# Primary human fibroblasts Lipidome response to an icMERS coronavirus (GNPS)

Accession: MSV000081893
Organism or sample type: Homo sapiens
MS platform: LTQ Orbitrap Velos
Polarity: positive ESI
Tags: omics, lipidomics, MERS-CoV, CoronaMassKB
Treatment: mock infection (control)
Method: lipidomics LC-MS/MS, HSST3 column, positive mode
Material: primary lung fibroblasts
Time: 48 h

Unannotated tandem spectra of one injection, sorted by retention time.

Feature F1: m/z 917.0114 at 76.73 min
(296.3709,54) | (300.3417,388) | (338.3962,122) | (352.4038,160) | (356.4168,996) | (357.4166,105) | (899.1956,999) | (900.1843,466)

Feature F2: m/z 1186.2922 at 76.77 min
(598.6806,83) | (690.7964,88) | (907.4860,98) | (1100.0852,136) | (1102.4878,179) | (1145.7405,93) | (1156.3260,76) | (1162.7290,75) | (1169.4576,999) | (1170.3712,159)

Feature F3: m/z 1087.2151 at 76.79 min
(1000.0497,156) | (1017.4042,112) | (1026.8206,125) | (1029.3149,169) | (1030.3066,176) | (1051.2716,195) | (1052.3857,220) | (1068.3960,120) | (1069.2435,674) | (1070.4097,999)

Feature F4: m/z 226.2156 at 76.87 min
(72.0529,86) | (100.1299,261) | (123.1220,75) | (141.0827,226) | (150.1098,273) | (166.1172,473) | (167.1310,999) | (184.1285,68) | (208.1507,278) | (209.1198,167)

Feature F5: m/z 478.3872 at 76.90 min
(418.4258,268) | (419.3854,91) | (420.3940,179) | (433.4678,246) | (434.3704,139) | (443.5413,120) | (459.7247,293) | (460.4805,999) | (461.4682,519) | (462.4935,102)

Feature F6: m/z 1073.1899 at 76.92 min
(922.9059,51) | (923.7949,51) | (975.2249,46) | (976.2560,122) | (1013.1367,103) | (1013.9000,75) | (1015.0573,109) | (1037.3295,65) | (1054.8212,148) | (1056.1747,999)

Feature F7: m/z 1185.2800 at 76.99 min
(781.9823,148) | (974.1970,96) | (1049.1150,143) | (1081.3086,106) | (1090.5778,131) | (1129.4603,182) | (1149.8656,93) | (1150.5845,147) | (1167.3041,999) | (1168.4501,288)

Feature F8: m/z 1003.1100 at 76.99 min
(103.1158,166) | (184.0729,999) | (336.3609,180) | (603.3369,153) | (882.0798,181) | (886.6586,186) | (936.5389,197)

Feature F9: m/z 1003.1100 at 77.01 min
(573.8529,163) | (877.9175,110) | (943.0436,135) | (943.9286,148) | (957.2529,124) | (961.4625,180) | (984.9563,999) | (985.5989,281) | (986.3241,619) | (994.5303,108)

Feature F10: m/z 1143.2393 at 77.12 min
(949.1179,50) | (998.0762,62) | (1011.2338,57) | (1097.4452,49) | (1099.3795,52) | (1107.5616,88) | (1113.1161,66) | (1120.9731,55) | (1125.0642,134) | (1126.3560,999)

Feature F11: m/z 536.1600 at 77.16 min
(149.0445,401) | (167.0550,115) | (221.0838,99) | (223.0629,99) | (281.0504,603) | (299.0610,999) | (344.9757,114) | (359.0276,156) | (415.0355,574) | (503.1064,111)

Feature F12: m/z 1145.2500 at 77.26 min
(106.9040,88) | (173.0951,288) | (174.1010,111) | (201.1268,999) | (202.1311,223) | (241.0811,84) | (242.0349,79) | (328.0373,76) | (479.0410,76) | (597.2990,79)

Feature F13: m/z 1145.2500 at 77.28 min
(751.7440,160) | (796.8004,141) | (810.9333,233) | (892.6682,185) | (893.5481,171) | (1085.3300,111) | (1110.2806,174) | (1127.2281,851) | (1128.3112,999) | (1141.2115,165)

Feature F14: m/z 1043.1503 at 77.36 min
(635.6801,96) | (651.8080,99) | (687.8958,150) | (981.0865,133) | (1000.4020,115) | (1008.1373,230) | (1013.4841,121) | (1024.7819,249) | (1025.5283,999) | (1026.3672,907)

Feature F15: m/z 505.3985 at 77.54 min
(417.0551,111) | (429.4008,79) | (445.4116,140) | (447.3567,122) | (459.4934,64) | (469.5687,67) | (477.4208,76) | (487.4184,999) | (488.3480,245) | (497.0980,145)

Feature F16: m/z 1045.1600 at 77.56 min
(94.8858,394) | (106.9004,503) | (184.0734,999) | (243.2399,393) | (254.8222,422) | (262.1326,392) | (471.6774,407) | (493.6716,421) | (721.8021,389) | (949.8537,433)

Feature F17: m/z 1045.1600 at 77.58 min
(789.1112,290) | (814.9150,279) | (957.5374,209) | (960.6876,206) | (987.3901,186) | (988.0603,214) | (1002.9218,244) | (1010.6510,194) | (1027.2982,787) | (1028.2622,999)

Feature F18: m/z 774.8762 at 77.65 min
(184.0730,11) | (774.8760,999)

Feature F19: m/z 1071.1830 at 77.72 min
(920.9456,77) | (986.9507,73) | (1011.9187,81) | (1015.2755,57) | (1039.4661,56) | (1041.3734,58) | (1050.7758,133) | (1053.0846,652) | (1054.2659,999) | (1055.3263,60)

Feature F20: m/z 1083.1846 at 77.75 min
(714.8730,114) | (731.0208,114) | (797.7770,156) | (798.8751,218) | (1026.1698,129) | (1047.3326,142) | (1048.3513,119) | (1064.7539,313) | (1065.3599,623) | (1066.3666,999)

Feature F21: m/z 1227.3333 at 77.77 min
(676.0256,173) | (890.4703,192) | (1059.3129,166) | (1095.2554,175) | (1151.4814,180) | (1181.7396,170) | (1183.4338,184) | (1188.3956,312) | (1209.5204,999) | (1210.2814,604)

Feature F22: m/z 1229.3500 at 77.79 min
(667.2303,256) | (1102.0647,230) | (1169.2589,233) | (1172.3588,306) | (1174.2532,334) | (1176.2452,292) | (1189.9030,176) | (1193.6832,408) | (1211.4794,999) | (1212.2922,188)

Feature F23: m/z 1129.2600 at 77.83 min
(424.6728,288) | (822.0958,309) | (833.0908,249) | (1001.2086,230) | (1066.1320,258) | (1068.2234,244) | (1069.2640,693) | (1070.3412,287) | (1099.7754,230) | (1111.1367,999)

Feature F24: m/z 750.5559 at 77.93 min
(364.2513,478) | (387.3403,250) | (390.3605,310) | (594.7740,108) | (595.7722,739) | (596.7961,999) | (626.5963,76) | (707.7297,150) | (732.6244,514) | (733.7301,137)

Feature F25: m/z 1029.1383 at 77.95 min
(944.7700,102) | (969.1328,131) | (969.9686,95) | (978.6924,58) | (982.9421,85) | (986.2858,98) | (994.2070,54) | (999.4077,105) | (1011.2264,380) | (1012.3304,999)

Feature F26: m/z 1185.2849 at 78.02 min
(1125.2026,66) | (1129.4194,57) | (1167.5095,307) | (1168.4805,999)

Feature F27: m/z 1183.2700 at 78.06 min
(860.2086,84) | (898.3414,100) | (899.8506,146) | (1070.4629,126) | (1111.1636,116) | (1123.3347,147) | (1125.5995,97) | (1147.3191,161) | (1165.3031,249) | (1166.4644,999)

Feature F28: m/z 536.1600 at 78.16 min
(149.0444,424) | (167.0549,110) | (281.0502,621) | (299.0608,999) | (341.0165,102) | (344.9752,114) | (359.0273,158) | (415.0351,594) | (476.8687,136) | (503.1058,112)

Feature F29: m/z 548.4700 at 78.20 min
(95.0852,521) | (106.9065,551) | (109.1004,772) | (120.9948,395) | (133.0852,999) | (184.0296,338) | (313.1451,343) | (395.9119,399) | (495.4677,354) | (524.5720,572)

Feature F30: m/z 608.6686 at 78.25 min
(296.3819,205) | (352.4699,260) | (590.8228,999) | (591.8246,299)

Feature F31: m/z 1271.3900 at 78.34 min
(668.6404,176) | (922.9093,177) | (954.5116,169) | (1211.2362,181) | (1213.0315,283) | (1228.1470,148) | (1229.4053,128) | (1251.2983,132) | (1253.5859,999) | (1254.8508,129)

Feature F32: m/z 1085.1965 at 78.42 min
(662.0015,130) | (923.9769,117) | (943.6272,129) | (1024.4186,183) | (1025.1279,115) | (1026.2295,115) | (1027.1531,252) | (1050.3900,167) | (1067.3298,999) | (1068.3782,918)

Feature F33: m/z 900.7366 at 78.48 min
(184.0305,999) | (601.5944,111) | (603.7429,102) | (636.6047,95) | (715.7565,64) | (841.5916,61) | (864.9155,76) | (882.1472,129) | (883.0073,282) | (883.8718,173)

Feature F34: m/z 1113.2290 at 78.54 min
(448.3060,157) | (509.5381,138) | (778.6304,221) | (790.7847,150) | (1016.1188,186) | (1047.9335,150) | (1053.2616,608) | (1068.2277,181) | (1069.2865,170) | (1095.4994,999)

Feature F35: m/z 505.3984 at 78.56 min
(281.0625,93) | (283.0958,343) | (393.3939,100) | (417.1880,170) | (445.3739,268) | (447.3223,126) | (469.5404,108) | (487.4311,999) | (488.4004,265) | (497.0216,294)

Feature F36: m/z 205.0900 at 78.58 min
(95.1214,86) | (102.0972,63) | (123.0901,132) | (135.1507,326) | (146.1124,56) | (149.0779,997) | (164.0540,276) | (175.1224,64) | (187.1459,999) | (188.1081,242)

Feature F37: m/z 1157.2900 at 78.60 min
(392.1626,320) | (554.8063,251) | (729.6718,218) | (883.6835,285) | (901.8610,215) | (981.3502,338) | (1060.4315,314) | (1104.5645,230) | (1139.2142,999) | (1140.4275,379)

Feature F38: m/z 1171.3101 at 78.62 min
(511.6525,173) | (823.5593,209) | (835.9071,167) | (919.8658,586) | (1070.4570,159) | (1093.2104,231) | (1128.0485,293) | (1153.3369,821) | (1154.2938,999) | (1162.1710,361)

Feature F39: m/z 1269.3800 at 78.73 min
(526.7081,270) | (575.8641,249) | (902.0408,374) | (904.3666,270) | (1099.4476,397) | (1166.8311,390) | (1199.5127,246) | (1251.6149,999) | (1252.7203,962) | (1264.0626,354)

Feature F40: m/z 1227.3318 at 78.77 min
(1184.1575,45) | (1192.4177,74) | (1197.6470,58) | (1209.4037,157) | (1210.4498,999) | (1211.2286,61)

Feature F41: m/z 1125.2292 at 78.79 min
(745.4429,148) | (885.1909,126) | (1065.4718,281) | (1066.1357,204) | (1067.5896,258) | (1083.3811,246) | (1095.3287,335) | (1107.6108,999) | (1108.4907,717) | (1116.7241,166)

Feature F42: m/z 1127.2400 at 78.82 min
(517.3739,241) | (894.8297,242) | (940.8271,223) | (986.6930,240) | (1089.4429,208) | (1091.5970,225) | (1092.8763,252) | (1101.3302,214) | (1109.3655,999) | (1110.3544,383)

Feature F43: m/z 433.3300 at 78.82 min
(98.9839,999) | (208.9523,240) | (210.9493,320) | (320.9173,64) | (322.9151,40)

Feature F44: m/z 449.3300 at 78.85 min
(85.0899,287) | (141.1460,525) | (142.1847,379) | (289.2020,266) | (290.2147,554) | (291.2299,570) | (309.2836,249) | (391.3033,205) | (431.3609,999) | (432.4247,282)

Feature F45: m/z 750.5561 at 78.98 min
(364.4317,808) | (387.4131,402) | (390.4106,615) | (392.4265,289) | (626.6885,276) | (648.5477,119) | (652.7526,131) | (690.6129,137) | (732.6592,999) | (733.5446,294)

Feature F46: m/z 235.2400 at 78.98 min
(118.1223,999)

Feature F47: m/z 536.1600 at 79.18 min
(149.0444,420) | (167.0549,112) | (221.0836,104) | (223.0628,97) | (281.0502,608) | (299.0607,999) | (344.9753,134) | (359.0273,167) | (415.0352,572) | (476.8688,176)

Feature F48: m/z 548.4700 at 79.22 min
(94.8641,476) | (97.1015,647) | (109.1005,952) | (133.0860,999) | (140.9185,555) | (276.0955,584) | (349.2055,603) | (355.1564,597) | (407.8846,546)

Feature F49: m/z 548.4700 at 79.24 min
(461.4676,89) | (471.4172,149) | (475.4617,842) | (488.3893,155) | (489.3343,163) | (490.3578,124) | (513.4583,177) | (530.4420,999) | (531.4011,884) | (539.7181,163)

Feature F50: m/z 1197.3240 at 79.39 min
(601.7969,250) | (730.5566,237) | (832.9415,301) | (842.1458,431) | (871.3789,237) | (874.0209,245) | (965.7909,239) | (1028.3873,247) | (1162.5239,304) | (1179.4022,999)

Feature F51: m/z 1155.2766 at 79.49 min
(806.6455,334) | (821.9664,417) | (833.3444,433) | (835.7985,336) | (1095.1667,349) | (1109.4456,318) | (1112.3484,315) | (1117.8632,513) | (1119.4899,410) | (1137.6844,999)

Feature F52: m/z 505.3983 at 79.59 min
(281.1597,133) | (283.1126,238) | (417.1794,201) | (445.4161,226) | (447.4485,272) | (469.6550,100) | (487.4641,999) | (488.4223,290) | (489.2149,107) | (496.7888,138)

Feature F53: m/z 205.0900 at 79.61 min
(55.0515,50) | (109.0878,58) | (121.1271,289) | (135.1523,790) | (149.1005,999) | (149.8844,55) | (163.1019,514) | (164.1553,366) | (187.1632,766) | (188.1373,306)

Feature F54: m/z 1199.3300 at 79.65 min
(473.7932,263) | (785.7974,260) | (792.4679,375) | (921.8320,346) | (1101.2467,259) | (1140.2480,415) | (1149.8361,388) | (1154.2069,279) | (1181.1942,818) | (1182.4985,999)

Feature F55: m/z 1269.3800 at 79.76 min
(562.7994,60) | (1030.6909,42) | (1041.9962,46) | (1172.4935,67) | (1182.1394,67) | (1205.5854,45) | (1209.3224,51) | (1212.2061,54) | (1251.6091,84) | (1252.5933,999)

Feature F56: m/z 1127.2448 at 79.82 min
(516.4330,201) | (986.0652,90) | (1026.8280,94) | (1072.7844,88) | (1081.5388,114) | (1090.3826,201) | (1091.3640,181) | (1105.1801,106) | (1109.3704,999) | (1110.1924,224)

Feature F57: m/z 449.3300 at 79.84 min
(141.1289,338) | (142.0909,376) | (289.2137,145) | (290.2033,506) | (291.2338,700) | (308.3159,188) | (309.2794,157) | (389.1941,191) | (431.4221,999) | (432.4479,165)

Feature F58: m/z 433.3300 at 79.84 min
(98.9839,999) | (208.9523,213) | (210.9492,263) | (320.9173,52) | (322.9145,40)

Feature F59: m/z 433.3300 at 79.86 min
(127.1097,256) | (141.1129,272) | (211.0155,137) | (275.1921,433) | (289.1933,388) | (293.1911,131) | (320.9537,999) | (322.9997,838) | (415.4296,367) | (416.3538,197)

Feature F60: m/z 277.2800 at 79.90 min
(146.1478,999) | (259.2999,121)

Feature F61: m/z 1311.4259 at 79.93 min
(642.7753,98) | (708.8118,92) | (1152.1896,117) | (1191.1537,121) | (1226.5571,104) | (1251.2858,100) | (1267.6350,92) | (1275.7798,231) | (1293.5994,474) | (1294.6823,999)

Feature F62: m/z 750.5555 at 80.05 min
(364.3490,427) | (387.3865,257) | (390.3571,619) | (392.4481,177) | (609.8121,136) | (626.6833,229) | (652.6473,165) | (690.6289,130) | (732.5957,999) | (733.5815,248)

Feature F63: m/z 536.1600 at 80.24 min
(149.0444,411) | (167.0549,118) | (221.0836,96) | (281.0502,599) | (299.0607,999) | (344.9753,123) | (359.0272,156) | (415.0351,555) | (476.8687,187) | (503.1058,95)

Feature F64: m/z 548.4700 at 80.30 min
(94.9049,336) | (95.0854,489) | (106.9038,408) | (120.9952,758) | (133.0858,999) | (155.8340,455) | (168.7910,441) | (319.3694,490) | (390.0837,404) | (490.6736,396)

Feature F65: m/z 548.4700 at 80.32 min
(305.1549,93) | (362.2736,100) | (475.3563,839) | (488.6530,129) | (489.3555,116) | (503.5500,102) | (513.3970,105) | (529.7979,170) | (530.5487,992) | (531.5148,999)

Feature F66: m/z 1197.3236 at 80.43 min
(803.6124,131) | (848.7152,169) | (857.0425,123) | (919.9143,112) | (1112.1311,221) | (1137.4742,215) | (1141.2091,138) | (1154.4409,128) | (1179.4897,999) | (1180.4348,563)

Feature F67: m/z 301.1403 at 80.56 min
(140.1456,259) | (159.1427,326) | (161.1828,294) | (215.1498,226) | (241.1814,701) | (242.1367,261) | (243.1252,369) | (255.2659,731) | (283.2665,999) | (284.2216,687)

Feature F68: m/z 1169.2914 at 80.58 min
(320.2831,146) | (554.5280,127) | (701.9297,134) | (718.1959,135) | (842.0320,153) | (860.0608,176) | (912.7948,116) | (1081.9697,256) | (1108.9977,334) | (1151.4803,999)

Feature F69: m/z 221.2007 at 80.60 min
(137.1027,109) | (151.0970,128) | (161.0322,135) | (163.1495,130) | (165.1706,250) | (175.1581,163) | (179.1651,260) | (193.1786,154) | (203.1800,999) | (203.9237,74)

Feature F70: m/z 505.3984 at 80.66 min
(221.0815,66) | (281.1367,200) | (283.1479,177) | (445.4030,156) | (447.3895,87) | (462.2924,74) | (463.4004,75) | (487.5083,999) | (488.4725,177) | (497.1563,272)

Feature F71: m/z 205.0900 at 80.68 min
(81.0928,86) | (109.1317,166) | (123.0498,147) | (133.1070,78) | (147.0038,148) | (149.0744,999) | (163.1674,279) | (164.1905,277) | (187.0199,452) | (188.1630,622)

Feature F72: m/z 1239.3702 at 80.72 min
(451.4116,404) | (613.7208,388) | (901.2238,405) | (1070.6438,690) | (1177.4407,417) | (1192.1167,391) | (1201.8125,384) | (1217.9137,546) | (1221.3799,999) | (1222.7312,892)

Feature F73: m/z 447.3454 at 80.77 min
(85.0937,182) | (99.0695,159) | (141.0995,760) | (148.9683,70) | (289.1103,999) | (307.1370,318) | (431.1259,56)

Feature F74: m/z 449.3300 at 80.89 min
(141.0673,477) | (142.1106,333) | (289.0594,246) | (290.1323,532) | (291.1892,529) | (308.3069,284) | (309.2809,212) | (389.3746,161) | (431.3349,999) | (433.1938,160)

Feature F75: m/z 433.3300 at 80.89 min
(98.9839,999) | (208.9523,215) | (210.9495,286) | (320.9175,64)

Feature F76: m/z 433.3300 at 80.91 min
(127.1101,258) | (141.1395,254) | (275.1404,444) | (289.1535,420) | (293.1866,159) | (318.9138,183) | (320.9382,999) | (322.9539,760) | (415.3332,382) | (416.3152,271)

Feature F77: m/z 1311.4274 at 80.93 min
(709.9037,43) | (1252.4479,41) | (1253.2708,40) | (1269.4082,51) | (1294.2085,45) | (1295.6182,999)

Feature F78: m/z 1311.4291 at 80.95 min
(739.4860,40) | (1226.5073,51) | (1251.3860,50) | (1281.8333,73) | (1293.2286,108) | (1294.6141,999) | (1295.3315,43)

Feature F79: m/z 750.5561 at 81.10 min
(361.3228,279) | (364.3768,555) | (387.3870,453) | (390.4597,575) | (392.3734,275) | (626.6803,364) | (665.3811,176) | (691.5826,184) | (732.8171,999) | (733.7610,188)

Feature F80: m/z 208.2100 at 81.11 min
(166.1586,999) | (206.1894,929)

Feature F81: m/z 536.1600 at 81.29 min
(149.0445,455) | (167.0550,128) | (221.0836,107) | (223.0629,108) | (281.0503,644) | (299.0609,999) | (344.9755,148) | (359.0275,166) | (415.0354,559) | (476.8689,185)

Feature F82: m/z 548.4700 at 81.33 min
(120.9952,658) | (133.0849,999) | (147.9753,593) | (177.1124,898) | (202.2461,700) | (216.7629,608) | (306.1339,899) | (314.7618,646) | (442.8845,614) | (479.1755,667)

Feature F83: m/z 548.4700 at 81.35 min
(362.3475,102) | (474.4325,113) | (475.4820,822) | (488.3689,195) | (489.2523,198) | (490.3230,213) | (491.1485,103) | (513.4208,128) | (530.4716,887) | (531.4133,999)

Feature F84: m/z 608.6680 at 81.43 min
(296.3781,208) | (352.4437,253) | (590.8279,999) | (591.8152,269)

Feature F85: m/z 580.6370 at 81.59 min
(268.2964,80) | (312.3277,73) | (352.4138,112) | (562.7700,999) | (563.7849,634)

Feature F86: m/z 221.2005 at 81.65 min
(109.0812,85) | (118.0956,123) | (151.1092,128) | (161.1699,171) | (163.1161,128) | (165.1642,198) | (175.1651,81) | (193.1234,157) | (203.1271,999) | (204.0416,76)

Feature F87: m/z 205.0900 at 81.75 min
(97.1291,209) | (123.0727,129) | (135.1373,345) | (147.0847,337) | (149.0729,999) | (163.0934,873) | (163.9978,310) | (177.1633,366) | (187.1689,784) | (188.0169,343)

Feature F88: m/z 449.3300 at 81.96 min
(99.0986,187) | (141.0800,481) | (142.1739,334) | (289.3049,209) | (290.2460,532) | (291.1785,642) | (308.2689,210) | (309.2236,294) | (391.4176,190) | (431.5195,999)

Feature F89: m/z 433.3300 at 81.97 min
(98.9840,999) | (208.9524,215) | (210.9494,290) | (320.9184,49)

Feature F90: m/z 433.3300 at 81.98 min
(85.0917,172) | (127.1418,251) | (275.1287,389) | (289.1935,418) | (293.2254,157) | (319.0961,126) | (320.9106,999) | (322.9563,813) | (415.3780,364) | (416.3111,256)

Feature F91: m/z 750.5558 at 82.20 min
(364.3631,798) | (387.3842,450) | (390.4087,505) | (392.4288,265) | (510.5713,163) | (610.0677,160) | (626.7177,534) | (690.4038,158) | (732.7100,999) | (733.6609,193)

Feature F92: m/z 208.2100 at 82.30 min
(207.1838,150) | (207.2014,22) | (208.0995,15) | (208.1201,9) | (208.1355,17) | (208.1689,645) | (208.2053,999) | (208.2369,9) | (208.2457,9) | (208.2547,8)

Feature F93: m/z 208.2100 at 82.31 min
(101.0893,136) | (122.1200,162) | (133.1410,267) | (134.9480,84) | (163.2102,58) | (166.1793,171) | (180.1499,152) | (189.1650,63) | (190.2251,999) | (191.0743,143)

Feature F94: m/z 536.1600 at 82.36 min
(149.0444,435) | (167.0549,127) | (221.0836,99) | (281.0503,606) | (299.0608,999) | (344.9756,138) | (359.0274,147) | (415.0353,527) | (417.8559,125) | (476.8689,250)

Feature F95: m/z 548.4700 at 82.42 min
(109.1002,563) | (131.0692,490) | (133.0851,999) | (153.0685,483) | (182.8166,501) | (247.1708,475) | (288.0945,473) | (368.2281,580) | (430.3554,484) | (535.9202,600)

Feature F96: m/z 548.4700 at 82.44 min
(341.3825,126) | (474.7484,142) | (475.4922,821) | (488.5043,199) | (489.3336,160) | (490.5033,146) | (512.5212,130) | (530.4698,999) | (531.4668,830) | (532.1639,153)

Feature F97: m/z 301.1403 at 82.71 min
(107.0651,74) | (121.1078,73) | (147.1769,69) | (170.8840,114) | (200.8972,84) | (205.1839,88) | (241.3000,270) | (243.1181,120) | (245.2112,85) | (283.3130,999)

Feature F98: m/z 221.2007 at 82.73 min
(104.0298,52) | (139.0767,99) | (147.1703,52) | (161.1187,175) | (165.1815,77) | (175.0803,138) | (179.1437,149) | (193.2055,206) | (203.1186,999) | (204.1121,152)

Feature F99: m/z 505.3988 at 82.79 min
(281.0598,147) | (283.1226,222) | (417.2729,123) | (445.4865,282) | (446.6605,145) | (447.3321,133) | (469.5537,172) | (487.4873,999) | (488.4746,257) | (496.8981,168)

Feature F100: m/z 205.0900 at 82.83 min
(109.1474,150) | (115.1313,46) | (135.0886,293) | (145.1281,171) | (149.0639,999) | (161.1205,136) | (164.0510,273) | (177.1846,152) | (188.0806,181)
